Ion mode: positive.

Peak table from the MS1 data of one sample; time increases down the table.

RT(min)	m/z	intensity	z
16.10	313.224	1.5e1	-
16.11	664.666	7.1e1	-
16.11	144.983	6.8e1	-
16.11	666.685	5.0e1	-
16.11	484.483	3.7e1	-
16.11	598.515	3.3e1	-
16.11	113.016	2.2e1	-
16.11	467.418	1.1e1	-
16.12	623.614	5.4e1	-
16.12	542.553	4.6e1	-
16.12	744.716	2.9e1	-
16.12	509.485	2.8e1	-
16.12	143.067	2.8e1	-
16.12	111.519	2.8e1	-
16.12	671.604	2.7e1	-
16.12	383.298	2.7e1	-
16.12	507.468	1.9e1	-
16.12	110.016	1.6e1	-
16.13	656.601	5.3e1	-
16.13	672.635	4.9e1	-
16.13	611.619	3.9e1	-
16.13	572.501	3.8e1	-
16.13	566.880	3.5e1	-
16.13	362.924	2.7e1	-
16.13	530.464	2.6e1	-
16.13	489.400	1.3e1	-
16.13	614.548	5.9e1	-
16.13	569.576	5.2e1	-
16.13	718.711	3.9e1	-
16.13	327.255	1.2e1	-
16.14	548.517	6.9e1	-
16.14	674.648	6.2e1	-
16.14	512.512	6.1e1	-
16.14	605.575	6.1e1	-
16.14	546.495	5.3e1	-
16.14	649.629	4.8e1	-
16.14	549.506	4.4e1	-
16.14	521.482	2.0e1	-
16.15	680.693	4.9e1	-
16.15	184.985	4.1e1	-
16.15	105.955	1.3e1	-
16.16	692.696	5.1e1	-
16.16	577.549	5.0e1	-
16.16	589.547	4.8e1	-
16.16	601.531	3.2e1	-
16.16	103.958	2.8e1	-
16.16	682.610	2.6e1	-
16.16	669.584	1.9e1	-
16.16	170.094	1.8e1	-
16.17	581.570	7.2e1	-
16.17	619.593	6.7e1	-
16.17	678.673	5.5e1	-
16.17	688.659	5.5e1	1
16.17	617.577	5.2e1	-
16.17	533.473	2.7e1	-
16.17	112.518	1.5e1	-
16.18	567.555	7.3e1	-
16.18	591.559	7.1e1	-
16.18	510.489	5.8e1	-
16.18	553.550	5.2e1	-
16.18	338.337	4.5e1	-
16.18	684.625	4.4e1	-
16.18	532.477	4.3e1	-
16.18	498.499	4.1e1	-
16.18	673.645	3.7e1	-
16.18	661.627	3.6e1	-
16.18	498.889	2.4e1	-
16.18	731.715	2.3e1	-
16.18	782.749	1.6e1	-
16.18	741.696	1.5e1	-
16.18	707.743	1.5e1	-
16.18	644.599	7.3e1	1
16.18	676.664	7.2e1	-
16.18	631.582	4.5e1	-
16.18	541.552	3.9e1	-
16.18	383.274	2.8e1	-
16.18	726.670	2.5e1	-
16.18	469.927	2.1e1	-
16.18	974.798	1.1e1	-
16.19	649.638	5.2e1	-
16.19	675.644	4.5e1	-
16.19	643.588	3.8e1	-
16.19	492.444	3.6e1	-
16.19	407.325	2.7e1	-
16.19	627.544	2.5e1	-
16.19	486.496	1.9e1	-
16.20	574.525	5.9e1	-
16.20	265.961	5.0e1	-
16.20	637.639	4.8e1	-
16.20	706.713	3.9e1	-
16.20	698.661	3.2e1	-
16.20	507.456	2.1e1	-
16.20	186.975	1.7e1	-
16.21	623.618	5.2e1	-
16.21	651.651	4.9e1	-
16.21	143.958	3.9e1	-
16.21	535.493	3.4e1	-
16.21	626.659	2.8e1	-
16.21	337.323	2.6e1	-
16.21	103.954	1.8e1	-
16.21	740.694	1.7e1	-
16.22	638.653	7.5e1	-
16.22	583.586	4.9e1	-
16.22	537.514	4.8e1	-
16.22	542.552	3.6e1	-
16.22	100.508	3.0e1	-
16.22	129.988	2.1e1	-
16.23	686.653	4.7e1	-
16.24	586.525	5.6e1	-
16.24	656.602	5.2e1	-
16.24	640.667	4.3e1	-
16.24	494.463	3.7e1	-
16.24	589.548	3.7e1	-
16.24	587.527	3.6e1	-
16.24	362.921	3.4e1	-
16.24	712.669	3.4e1	-
16.24	484.476	3.2e1	-
16.24	478.438	1.8e1	-
16.24	906.797	1.6e1	-
16.24	699.639	3.0e1	-
16.24	687.646	2.8e1	-
16.24	702.850	2.8e1	-
16.24	141.956	2.3e1	-
16.25	565.540	6.6e1	-
16.25	591.554	5.7e1	-
16.25	642.588	5.6e1	-
16.25	551.523	4.6e1	-
16.25	704.708	4.5e1	-
16.25	625.637	3.6e1	-
16.25	705.694	3.1e1	-
16.25	182.960	1.5e1	-
16.25	763.517	1.4e1	-
16.26	521.476	3.0e1	-
16.26	729.682	2.5e1	-
16.26	774.760	1.7e1	-
16.26	483.462	1.6e1	-
16.27	570.589	4.5e1	-
16.27	484.484	3.4e1	-
16.27	143.068	2.6e1	-
16.27	693.708	2.3e1	-
16.27	492.451	2.1e1	-
16.27	731.706	2.1e1	-
16.27	421.328	1.9e1	-
16.27	427.287	1.8e1	-
16.28	540.540	6.3e1	-
16.28	716.695	3.4e1	-
16.28	715.654	1.9e1	-
16.29	510.492	6.6e1	-
16.29	600.541	5.8e1	-
16.29	633.152	5.6e1	-
16.29	603.554	5.0e1	-
16.29	520.476	4.8e1	-
16.29	549.510	4.6e1	-
16.29	677.658	4.4e1	-
16.29	659.622	4.2e1	-
16.29	700.667	3.8e1	-
16.29	714.692	3.6e1	-
16.29	504.445	2.2e1	-
16.30	574.526	6.8e1	-
16.30	654.569	3.2e1	-
16.30	399.302	2.5e1	-
16.30	628.575	5.9e1	-
16.30	611.604	4.0e1	-
16.30	704.696	3.8e1	-
16.30	586.537	3.8e1	-
16.30	509.475	2.7e1	-
16.30	708.516	1.4e1	-
16.30	452.415	1.1e1	-
16.31	512.512	5.0e1	-
16.31	722.683	3.7e1	-
16.31	634.874	2.6e1	-
16.31	669.597	2.5e1	-
16.31	695.609	1.6e1	-
16.31	775.775	1.2e1	-
16.32	523.504	3.5e1	-
16.32	701.659	3.2e1	-
16.32	485.485	1.4e1	-
16.32	243.941	1.2e1	-
16.33	498.492	4.5e1	-
16.33	494.461	3.4e1	-
16.33	720.734	3.1e1	-
16.33	497.483	1.9e1	-
16.33	585.487	1.3e1	-
16.33	585.622	1.3e1	-
16.34	508.473	5.4e1	-
16.34	546.491	5.1e1	-
16.34	673.642	4.5e1	-
16.34	555.558	4.1e1	-
16.34	146.981	3.9e1	-
16.34	726.678	2.6e1	-
16.34	484.477	2.6e1	-
16.34	749.751	1.4e1	-
16.35	692.684	6.6e1	-
16.35	678.673	6.0e1	1
16.35	617.566	5.5e1	-
16.35	577.546	5.2e1	-
16.35	541.544	3.1e1	-
16.35	487.361	2.4e1	-
16.35	326.869	1.7e1	-
16.35	724.648	1.7e1	-
